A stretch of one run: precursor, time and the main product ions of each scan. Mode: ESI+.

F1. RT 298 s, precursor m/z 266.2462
moz = { 266.246,205.036,236.965,247.136,234.212,119.079,122.022,109.065,118.975,250.086,251.170,241.113,223.128 };
i = { 1.000,0.634,0.537,0.524,0.512,0.476,0.451,0.427,0.427,0.427,0.427,0.402,0.378 };

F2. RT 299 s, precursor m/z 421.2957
moz = { 421.291,419.246,419.281,381.711,358.186,281.139,401.246,125.095,97.124,266.153,307.102,335.187,217.081,237.149,324.165,289.127,293.148,295.200,127.075,245.166,251.126,363.198 };
i = { 1.000,0.641,0.375,0.364,0.293,0.266,0.266,0.261,0.255,0.250,0.250,0.250,0.239,0.239,0.234,0.223,0.223,0.223,0.217,0.217,0.212,0.212 };

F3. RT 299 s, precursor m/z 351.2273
moz = { 349.198,299.101,324.136,349.165,217.956,344.189,211.137,265.916,277.029,291.151,261.221,235.121,331.038,333.218,306.101,243.089,293.172,151.113,133.104,320.160,349.660,237.118 };
i = { 1.000,0.310,0.303,0.297,0.284,0.277,0.271,0.271,0.271,0.271,0.258,0.252,0.252,0.252,0.245,0.239,0.239,0.232,0.226,0.226,0.219,0.206 };

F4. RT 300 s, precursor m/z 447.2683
moz = { 429.245,259.150,241.148,430.240,430.281,321.144,149.060,441.741,365.139,445.212,333.098,261.144,227.127,430.270,245.137,273.144,341.215,125.098,126.117,147.962,352.185,387.167 };
i = { 1.000,0.594,0.571,0.519,0.511,0.489,0.421,0.406,0.398,0.398,0.391,0.376,0.368,0.368,0.346,0.338,0.338,0.331,0.331,0.331,0.331,0.331 };

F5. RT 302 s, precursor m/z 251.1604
moz = { 133.107,246.064,251.162,124.009,209.111,245.967,249.132,231.100 };
i = { 1.000,0.958,0.958,0.851,0.766,0.724,0.681,0.574 };

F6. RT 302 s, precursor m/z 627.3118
moz = { 625.334,624.303,538.722,569.317,323.101,98.969,613.360,622.360,321.144,532.834,625.306,209.083,227.154,397.166,251.167,592.842,618.305,491.299,513.194,608.633,611.376,618.023 };
i = { 1.000,0.936,0.795,0.795,0.744,0.693,0.693,0.680,0.667,0.667,0.667,0.654,0.641,0.641,0.628,0.628,0.628,0.615,0.615,0.603,0.590,0.577 };

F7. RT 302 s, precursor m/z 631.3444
moz = { 365.132,375.171,570.446,209.852,211.131,193.900,629.675,104.137,403.202,628.328,321.654,362.413,401.242,631.349,437.172,613.307,623.170,629.359,251.120,337.110,229.159,517.423 };
i = { 1.000,0.500,0.473,0.464,0.455,0.436,0.427,0.418,0.409,0.409,0.400,0.400,0.400,0.400,0.382,0.382,0.382,0.382,0.364,0.364,0.354,0.354 };

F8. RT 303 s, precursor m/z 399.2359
moz = { 399.234,342.113,199.039,397.254,227.128,175.114,397.198,117.072,139.064,193.116,225.098,151.035,333.193,342.146,169.085,379.238,345.260,357.185,211.134,309.191,315.176,335.114 };
i = { 1.000,0.517,0.448,0.396,0.388,0.379,0.362,0.354,0.345,0.345,0.345,0.336,0.336,0.336,0.302,0.284,0.276,0.276,0.267,0.267,0.267,0.259 };

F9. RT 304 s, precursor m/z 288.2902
moz = { 288.291,286.293,232.040,235.020,247.121,174.107,183.099,272.217,235.087,244.073,223.042,248.983,241.234,222.784,137.104,251.205,158.849,215.030,106.085,278.103,75.104,133.070 };
i = { 1.000,0.110,0.051,0.047,0.047,0.045,0.044,0.042,0.041,0.041,0.040,0.040,0.039,0.038,0.037,0.037,0.036,0.036,0.036,0.036,0.035,0.035 };

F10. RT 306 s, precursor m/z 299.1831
moz = { 299.182,240.057,211.111,240.228,284.252,188.151,290.978,243.213,97.105,236.285,239.077,189.124,180.828 };
i = { 1.000,0.124,0.114,0.103,0.096,0.079,0.079,0.076,0.072,0.061,0.039,0.035,0.031 };

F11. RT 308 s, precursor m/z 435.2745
moz = { 433.253,435.273,87.907,312.145,293.134,294.246,140.977,348.905,369.178,194.130,161.016,379.149,404.242,243.160,302.321,325.273,381.183,382.711,245.154,245.088,280.265,399.192 };
i = { 1.000,0.915,0.210,0.207,0.195,0.188,0.170,0.155,0.146,0.143,0.134,0.134,0.131,0.128,0.128,0.128,0.128,0.128,0.115,0.112,0.112,0.112 };

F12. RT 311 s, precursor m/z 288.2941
moz = { 288.290,135.052,273.101,89.098,86.075,119.085,221.105,106.087,214.100,244.988,245.085,280.145,254.217,278.130,245.194,286.275,202.933,273.203,225.044 };
i = { 1.000,0.224,0.202,0.158,0.153,0.145,0.145,0.142,0.142,0.120,0.115,0.115,0.101,0.101,0.098,0.093,0.090,0.090,0.076 };

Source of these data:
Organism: Homo sapiens
Instrument: maXis
Material: skin swab
Method: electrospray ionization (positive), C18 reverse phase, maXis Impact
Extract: ethanol-water (1:1)
Clinical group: healthy
Study: 3D molecular analysis of skin surface -man -Woman. MS/MS Data
Accession: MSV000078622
